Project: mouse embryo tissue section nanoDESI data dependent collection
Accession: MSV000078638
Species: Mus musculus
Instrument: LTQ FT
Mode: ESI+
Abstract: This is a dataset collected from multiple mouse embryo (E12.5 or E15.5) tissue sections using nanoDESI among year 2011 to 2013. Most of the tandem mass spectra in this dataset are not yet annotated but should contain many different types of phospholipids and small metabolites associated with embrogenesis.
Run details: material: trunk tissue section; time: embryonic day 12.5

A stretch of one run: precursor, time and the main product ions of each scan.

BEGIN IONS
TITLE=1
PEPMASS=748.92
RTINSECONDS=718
625.601 100
704.524 62
623.576 58
624.613 39
463.311 25
705.654 20
464.388 19
688.359 16
465.355 15
601.368 11
706.687 8
689.897 8
606.218 7
651.569 7
603.570 5
649.711 5
437.324 5
423.151 5
471.133 5
421.512 5
492.113 4
557.940 4
692.780 4
469.292 4
645.851 3
605.187 3
386.209 3
478.898 3
END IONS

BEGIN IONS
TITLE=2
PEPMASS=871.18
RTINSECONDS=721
811.521 100
812.504 84
810.741 79
757.560 25
783.471 22
813.569 16
802.524 16
756.617 15
809.682 15
588.422 14
758.624 13
784.541 13
586.362 11
785.451 11
801.461 10
796.698 10
687.497 9
827.490 9
540.340 6
585.497 6
782.416 5
828.505 5
754.489 4
829.527 4
826.492 4
587.419 4
584.412 3
542.181 3
END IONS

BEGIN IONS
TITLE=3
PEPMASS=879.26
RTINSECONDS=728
818.487 100
791.512 56
809.511 51
819.510 31
817.785 27
694.448 12
810.637 12
790.758 8
594.350 6
695.634 5
820.599 5
757.547 4
485.224 4
792.559 3
730.581 3
597.432 3
465.345 3
596.404 3
593.446 3
693.420 3
859.483 3
835.606 3
550.266 2
622.439 2
834.526 2
568.425 2
572.205 2
621.448 2
END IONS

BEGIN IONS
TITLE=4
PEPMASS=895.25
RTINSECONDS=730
782.477 100
835.556 51
807.472 44
834.541 28
826.536 27
825.607 26
836.604 26
808.466 17
833.598 15
783.644 12
809.568 9
757.544 8
756.394 8
824.883 6
810.656 6
725.659 6
780.867 5
768.522 5
820.571 4
806.359 4
746.610 4
711.494 4
819.834 3
710.540 3
723.595 3
610.415 2
837.725 2
818.606 2
END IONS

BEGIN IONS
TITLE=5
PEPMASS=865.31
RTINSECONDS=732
796.518 100
805.547 99
806.551 72
804.559 47
797.513 22
807.609 20
780.552 16
681.606 13
779.631 12
682.646 8
803.685 8
790.559 8
728.502 8
782.620 7
754.629 7
777.615 6
753.503 6
680.656 5
582.473 5
584.343 4
795.489 4
821.480 4
823.620 4
822.487 3
781.847 3
747.512 3
752.417 3
580.499 3
END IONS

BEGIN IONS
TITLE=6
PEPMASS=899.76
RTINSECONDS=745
830.541 100
832.554 87
772.354 85
840.513 59
841.547 56
811.570 48
813.522 44
838.969 41
814.777 36
831.742 35
616.339 31
839.611 29
762.481 28
826.894 26
757.572 25
764.781 25
855.586 22
773.598 20
756.536 19
614.041 19
526.511 19
824.323 18
770.720 17
782.228 17
880.667 16
816.803 16
763.234 16
815.738 16
END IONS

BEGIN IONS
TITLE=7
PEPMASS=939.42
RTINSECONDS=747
870.442 100
826.557 86
812.606 71
810.578 53
872.544 53
851.469 52
869.508 51
811.611 48
854.524 39
871.505 38
853.556 36
825.475 35
798.606 31
827.574 28
802.492 26
813.621 25
796.515 25
880.508 25
784.573 23
757.550 23
879.418 23
782.441 22
756.554 20
850.376 19
852.576 19
809.592 19
801.543 18
770.515 17
END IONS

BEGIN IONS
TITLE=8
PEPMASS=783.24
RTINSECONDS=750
723.440 100
724.466 35
599.540 25
600.562 10
577.588 4
598.798 2
578.702 2
725.697 1
END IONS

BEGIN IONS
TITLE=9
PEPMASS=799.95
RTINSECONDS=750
739.490 100
740.453 34
741.467 12
615.470 8
616.560 3
617.615 1
END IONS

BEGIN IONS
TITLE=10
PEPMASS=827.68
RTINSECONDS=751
767.510 100
768.540 40
769.446 30
758.502 23
643.555 10
759.535 8
645.607 5
544.330 3
770.561 3
644.566 3
742.487 3
743.592 2
757.503 2
785.685 2
754.382 1
741.476 1
714.678 1
END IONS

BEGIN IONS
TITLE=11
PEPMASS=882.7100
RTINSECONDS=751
814.517 100
798.709 73
823.492 58
756.625 55
813.594 49
822.529 48
824.497 47
798.045 44
770.584 34
808.595 18
754.637 13
769.716 12
795.547 12
812.953 10
755.657 10
825.602 10
698.630 9
745.482 9
699.669 8
784.537 8
796.568 8
772.582 7
821.579 7
807.595 6
809.460 6
728.585 6
746.473 6
794.545 5
END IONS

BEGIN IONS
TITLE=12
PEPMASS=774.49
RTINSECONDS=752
714.451 100
715.417 30
713.654 16
590.490 4
589.729 2
591.449 1
649.706 1
END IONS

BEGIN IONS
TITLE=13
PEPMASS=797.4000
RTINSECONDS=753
737.455 100
739.547 78
738.513 37
728.522 18
613.583 15
615.542 12
614.530 9
729.534 8
753.432 2
673.513 2
754.575 1
END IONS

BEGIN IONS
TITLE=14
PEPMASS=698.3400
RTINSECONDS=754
573.478 100
574.496 32
551.525 25
639.434 14
552.565 9
415.276 6
638.630 6
575.552 4
441.394 3
550.882 2
515.307 2
640.408 1
637.469 1
614.176 1
END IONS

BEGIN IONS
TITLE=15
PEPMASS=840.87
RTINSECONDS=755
781.500 100
772.519 66
782.501 65
780.642 27
771.602 25
657.615 18
756.553 15
783.597 11
658.677 9
773.524 8
656.864 6
556.395 5
755.799 4
797.548 4
491.213 3
728.564 3
779.581 3
729.536 3
757.644 3
798.526 2
796.567 2
557.424 2
793.796 2
790.760 1
584.312 1
795.839 1
727.736 1
704.044 1
END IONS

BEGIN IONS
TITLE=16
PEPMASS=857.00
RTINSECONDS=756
797.514 100
796.827 53
673.612 31
769.664 26
572.480 21
796.042 17
798.491 17
672.564 12
782.604 10
573.421 7
813.590 6
768.833 5
770.578 5
524.464 5
571.640 4
812.826 4
781.726 3
814.672 3
574.454 2
570.452 2
787.688 2
788.691 2
600.435 2
463.358 2
525.490 1
465.460 1
812.043 1
507.341 1
END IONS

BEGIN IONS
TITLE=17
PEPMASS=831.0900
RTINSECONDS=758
771.505 100
770.726 71
772.449 47
647.626 28
756.491 28
769.911 17
646.786 13
545.327 9
786.500 6
546.305 6
648.547 5
544.319 5
787.535 5
762.712 5
754.553 3
525.354 3
645.574 2
524.413 2
547.355 2
788.582 2
526.412 2
773.427 2
757.567 2
742.630 1
573.417 1
780.792 1
572.585 1
812.560 1
END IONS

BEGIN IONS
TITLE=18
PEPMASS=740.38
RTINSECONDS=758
615.548 100
680.457 57
681.474 48
616.584 37
556.509 11
557.469 7
697.336 6
415.456 4
535.375 2
577.538 2
599.829 2
485.406 2
722.479 2
698.033 1
483.290 1
END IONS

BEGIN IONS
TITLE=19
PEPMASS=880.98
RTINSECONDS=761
821.472 100
812.586 58
822.525 49
820.391 45
811.677 33
697.678 16
698.662 15
796.599 12
696.734 11
782.600 10
768.387 8
795.735 6
770.488 6
813.787 5
793.482 5
784.656 4
834.772 4
783.678 4
769.520 4
744.718 4
743.757 4
861.702 4
754.679 3
833.735 3
810.950 3
806.752 3
726.558 3
862.596 3
END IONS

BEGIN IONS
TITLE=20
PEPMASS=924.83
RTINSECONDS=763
836.578 100
835.925 57
864.558 46
837.507 43
863.930 32
856.735 26
855.866 25
865.532 24
782.715 24
905.746 22
812.635 17
770.551 15
740.604 14
776.559 13
811.752 12
840.593 11
659.529 11
756.600 11
760.675 10
778.481 10
782.089 10
303.168 10
857.777 10
796.516 10
639.249 8
839.658 8
826.481 8
855.139 8
END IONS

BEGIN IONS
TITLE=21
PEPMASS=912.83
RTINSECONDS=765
853.545 100
799.570 81
844.471 76
854.556 69
800.526 65
825.459 48
784.556 46
852.553 46
843.586 42
783.589 39
827.459 34
828.529 32
785.583 23
824.476 23
798.520 20
770.382 20
826.449 20
837.584 19
772.556 19
756.524 18
845.489 16
855.505 15
801.546 15
866.517 15
729.580 14
757.541 14
851.717 14
786.621 13
END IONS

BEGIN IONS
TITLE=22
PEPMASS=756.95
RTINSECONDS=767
697.431 100
698.443 36
573.573 21
696.316 12
574.614 5
572.793 5
551.492 4
552.612 2
441.306 2
571.698 1
END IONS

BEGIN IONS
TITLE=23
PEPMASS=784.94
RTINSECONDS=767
724.429 100
725.507 53
600.523 19
726.493 17
601.566 12
602.588 4
599.509 3
578.532 2
579.554 2
741.506 1
528.460 1
END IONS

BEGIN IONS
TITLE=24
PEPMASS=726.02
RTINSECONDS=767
666.434 100
667.432 18
601.538 15
542.477 8
600.764 4
602.566 3
543.551 3
END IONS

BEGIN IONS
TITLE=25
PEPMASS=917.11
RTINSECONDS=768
857.534 100
768.603 78
856.567 62
847.571 51
804.599 45
829.541 41
858.636 37
769.560 30
869.694 28
848.495 25
831.526 23
855.669 23
803.707 21
733.756 19
828.664 18
870.771 15
830.555 14
841.708 13
757.588 13
732.687 12
897.613 12
762.533 11
868.966 11
773.732 10
788.448 9
799.494 8
840.696 8
756.605 8
END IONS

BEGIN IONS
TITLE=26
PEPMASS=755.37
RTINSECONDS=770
695.456 100
696.431 32
571.528 28
572.473 11
697.441 3
549.551 3
631.583 2
573.580 1
630.614 1
END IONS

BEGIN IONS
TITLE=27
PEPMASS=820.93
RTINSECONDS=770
762.443 100
761.379 73
776.505 51
779.552 27
777.544 24
778.620 21
538.419 17
465.231 11
638.464 10
637.320 8
537.657 7
697.585 7
759.995 6
374.376 5
463.478 5
535.447 5
674.381 4
763.446 4
536.486 4
373.324 4
656.335 4
563.307 3
568.319 3
801.629 3
513.581 3
447.376 3
523.379 3
522.388 3
END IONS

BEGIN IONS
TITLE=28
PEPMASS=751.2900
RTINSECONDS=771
627.678 100
626.593 48
692.525 34
605.687 15
496.483 14
707.573 12
604.566 7
691.297 6
732.455 6
494.379 5
708.457 5
625.391 5
588.626 4
567.651 3
443.346 3
437.212 3
704.325 3
468.048 3
568.772 2
733.696 2
497.356 2
683.827 2
610.771 2
441.119 2
390.317 2
464.375 2
495.267 2
452.174 2
END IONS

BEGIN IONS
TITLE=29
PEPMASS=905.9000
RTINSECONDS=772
836.567 100
837.597 64
757.600 64
846.568 45
845.490 43
847.515 41
817.603 37
848.606 32
838.566 32
819.511 31
832.618 24
820.589 21
830.562 21
756.803 19
818.525 18
768.524 17
770.616 17
758.634 16
808.535 16
792.534 15
725.540 13
769.591 13
794.514 12
821.662 11
829.693 10
822.613 10
859.732 10
721.506 10
END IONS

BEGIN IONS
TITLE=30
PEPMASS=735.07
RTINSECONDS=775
691.461 100
478.332 54
665.861 42
647.522 35
450.165 34
611.515 28
413.306 26
687.683 25
675.206 24
480.217 24
512.449 22
668.018 21
588.998 21
456.103 18
716.734 18
715.923 17
306.271 17
688.632 16
452.414 15
556.496 14
666.941 13
624.182 13
662.554 13
632.556 13
415.457 13
609.143 12
431.430 12
435.517 12
END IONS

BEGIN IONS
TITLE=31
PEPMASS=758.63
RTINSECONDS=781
698.522 100
699.479 30
574.566 20
697.748 15
575.537 6
552.592 4
573.499 4
633.484 1
553.720 1
551.702 1
END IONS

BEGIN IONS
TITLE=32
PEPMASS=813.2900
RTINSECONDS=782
753.557 100
752.707 59
754.490 39
629.578 19
628.566 9
630.634 9
528.309 7
744.518 6
769.575 5
751.520 4
745.589 3
770.605 2
627.597 2
463.377 2
728.059 2
743.732 2
529.336 2
768.447 2
771.554 2
765.880 2
755.439 2
728.715 2
689.603 1
508.415 1
794.315 1
667.517 1
464.384 1
766.880 1
END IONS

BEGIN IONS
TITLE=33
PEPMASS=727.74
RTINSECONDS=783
667.435 100
669.429 75
668.511 28
545.584 18
544.787 7
543.584 7
602.577 5
523.510 3
603.526 3
683.304 1
601.902 1
542.498 1
629.617 1
END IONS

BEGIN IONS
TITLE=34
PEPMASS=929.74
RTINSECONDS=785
869.461 100
287.012 86
841.406 77
782.590 69
860.608 53
781.607 51
870.443 45
854.574 32
868.562 30
745.575 24
910.473 21
844.620 21
842.495 17
882.202 17
859.912 16
816.459 16
780.988 12
647.455 12
800.539 11
722.552 10
852.635 10
808.553 10
792.482 9
843.783 9
783.603 9
485.394 8
911.592 8
882.878 8
END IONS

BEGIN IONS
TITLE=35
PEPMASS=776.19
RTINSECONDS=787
716.569 100
652.717 88
732.582 78
731.354 57
758.391 35
506.433 32
640.133 28
733.449 25
715.838 21
651.365 20
463.366 18
717.594 17
492.664 16
569.737 16
612.028 14
518.419 12
613.511 12
349.893 11
674.382 11
591.230 11
522.608 10
520.231 10
714.819 10
496.524 10
635.494 10
705.004 9
748.632 9
688.443 9
END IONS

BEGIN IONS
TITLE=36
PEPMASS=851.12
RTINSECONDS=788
782.614 100
790.502 43
783.706 35
791.472 27
792.508 27
781.873 14
789.774 7
568.302 6
668.659 4
763.581 4
667.562 4
666.466 3
807.498 2
780.980 2
809.614 1
524.386 1
808.520 1
522.404 1
773.704 1
END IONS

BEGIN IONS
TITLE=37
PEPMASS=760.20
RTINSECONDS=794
700.452 100
699.733 39
701.471 14
576.622 14
717.519 9
635.832 6
478.312 5
575.780 5
647.234 5
716.506 4
692.845 4
674.976 4
481.215 4
477.315 4
574.559 4
690.700 4
702.152 4
741.321 3
553.671 3
718.205 3
632.052 3
676.797 3
691.660 3
303.104 3
433.463 3
466.292 3
504.139 2
630.967 2
END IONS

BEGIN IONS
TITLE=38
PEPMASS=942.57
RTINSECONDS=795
854.533 100
873.581 97
794.748 74
894.503 67
881.515 65
794.108 61
778.679 53
872.659 49
857.823 49
882.565 36
874.674 36
780.548 34
796.486 33
764.830 32
883.738 30
757.628 29
855.532 28
782.655 26
756.514 24
856.636 24
795.630 23
783.664 23
798.542 23
829.738 22
923.408 21
807.853 21
853.765 20
754.467 20
END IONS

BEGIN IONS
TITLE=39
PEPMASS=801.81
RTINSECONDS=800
741.365 100
742.421 29
743.411 16
757.581 4
617.419 4
544.284 3
726.616 3
618.338 2
744.496 2
619.537 2
728.475 1
758.629 1
759.652 1
725.684 1
END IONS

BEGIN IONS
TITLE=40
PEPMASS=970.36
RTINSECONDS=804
900.424 100
856.528 87
910.466 63
894.484 52
822.638 40
832.544 36
881.445 35
895.496 35
842.552 34
806.631 33
800.453 31
909.530 31
840.574 30
884.534 30
821.596 29
824.362 29
782.615 28
798.444 26
857.508 26
805.640 23
911.511 23
799.573 21
901.570 20
922.461 20
778.496 19
828.608 18
826.514 17
784.620 17
END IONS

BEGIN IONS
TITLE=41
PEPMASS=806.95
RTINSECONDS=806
747.486 100
746.535 100
622.704 30
623.610 28
745.745 16
748.473 13
522.362 11
763.566 7
624.606 5
621.718 5
523.381 5
524.473 4
762.636 3
764.530 2
719.631 1
601.644 1
479.411 1
788.689 1
END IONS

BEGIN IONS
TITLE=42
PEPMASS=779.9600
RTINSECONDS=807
721.471 100
597.515 43
719.455 14
522.319 7
575.746 4
735.445 3
595.464 3
496.297 3
523.335 2
524.397 2
736.490 2
737.560 1
END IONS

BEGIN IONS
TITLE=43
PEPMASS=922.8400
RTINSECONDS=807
810.568 100
854.529 91
853.480 71
835.559 48
782.453 42
809.574 39
796.551 31
811.562 30
863.514 29
848.563 29
836.476 23
785.569 21
834.695 21
864.576 17
838.439 16
837.459 15
786.488 14
774.490 14
795.560 13
754.576 13
862.509 13
794.629 13
855.620 12
783.583 12
756.606 11
808.507 10
770.587 9
812.570 9
END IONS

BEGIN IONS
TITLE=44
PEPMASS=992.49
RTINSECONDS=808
924.464 100
922.484 100
828.501 95
932.543 81
925.469 77
923.516 71
918.441 68
906.582 68
844.496 57
934.552 54
935.559 53
919.426 45
846.335 41
782.343 36
866.772 36
824.491 34
813.712 33
830.603 30
810.523 29
933.550 28
850.501 27
806.456 27
822.307 26
907.641 26
829.481 25
856.719 25
840.497 25
931.134 24
END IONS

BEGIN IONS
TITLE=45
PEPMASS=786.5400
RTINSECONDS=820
726.519 100
727.455 53
725.667 23
728.440 20
602.646 13
603.612 9
743.506 9
601.675 6
645.536 3
580.914 3
729.641 3
742.547 3
744.515 2
504.256 2
529.292 2
600.720 1
768.183 1
END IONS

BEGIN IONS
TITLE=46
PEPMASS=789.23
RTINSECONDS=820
729.465 100
728.620 57
745.519 39
730.448 38
506.451 29
605.437 16
746.623 15
441.425 14
647.493 13
504.322 9
463.333 7
508.379 6
727.723 6
507.406 6
665.658 6
747.666 6
443.487 5
604.522 4
439.312 4
505.680 3
442.400 3
664.931 3
744.494 3
606.521 3
770.678 2
648.613 2
464.315 2
327.218 2
END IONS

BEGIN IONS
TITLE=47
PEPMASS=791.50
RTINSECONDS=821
747.475 100
506.290 48
649.574 41
731.442 28
441.278 24
508.361 16
443.328 9
463.337 8
507.265 6
465.405 6
748.517 5
534.370 5
442.347 4
667.681 3
484.361 2
329.401 2
607.541 2
486.346 2
509.261 2
749.605 2
464.254 1
666.459 1
703.483 1
END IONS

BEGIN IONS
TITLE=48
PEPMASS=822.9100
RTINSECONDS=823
763.485 100
762.538 77
754.582 17
779.531 13
639.396 10
761.703 9
753.863 8
780.656 8
538.274 7
638.423 6
764.465 4
778.519 4
539.333 3
735.599 3
540.390 3
681.696 2
637.550 2
734.454 1
568.470 1
736.554 1
698.487 1
541.363 1
END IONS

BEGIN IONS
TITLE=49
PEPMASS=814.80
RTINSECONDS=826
756.543 100
755.513 78
754.509 47
771.453 27
770.501 17
529.301 16
528.301 13
673.619 13
757.611 10
631.527 8
772.451 7
464.341 7
530.275 7
463.328 6
630.538 5
753.473 5
745.478 5
465.422 5
674.686 4
508.378 3
509.297 3
764.600 3
672.488 3
557.442 2
697.515 2
349.329 2
444.304 2
443.401 2
END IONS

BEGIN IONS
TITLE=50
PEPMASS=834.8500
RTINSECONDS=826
774.709 100
776.575 97
773.638 26
775.612 25
652.713 23
650.807 23
651.802 11
747.647 8
791.555 8
487.278 6
793.473 3
649.568 3
694.691 2
777.377 2
END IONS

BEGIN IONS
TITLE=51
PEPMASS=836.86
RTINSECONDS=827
776.518 100
552.312 17
652.573 14
792.458 12
777.549 12
793.472 11
553.337 8
487.231 8
748.565 6
508.377 5
373.312 4
507.486 4
488.308 3
506.414 3
653.621 3
554.337 2
509.407 2
651.419 2
443.395 2
551.254 2
481.384 2
778.677 2
791.566 2
465.420 1
441.452 1
479.353 1
817.649 1
747.817 1
END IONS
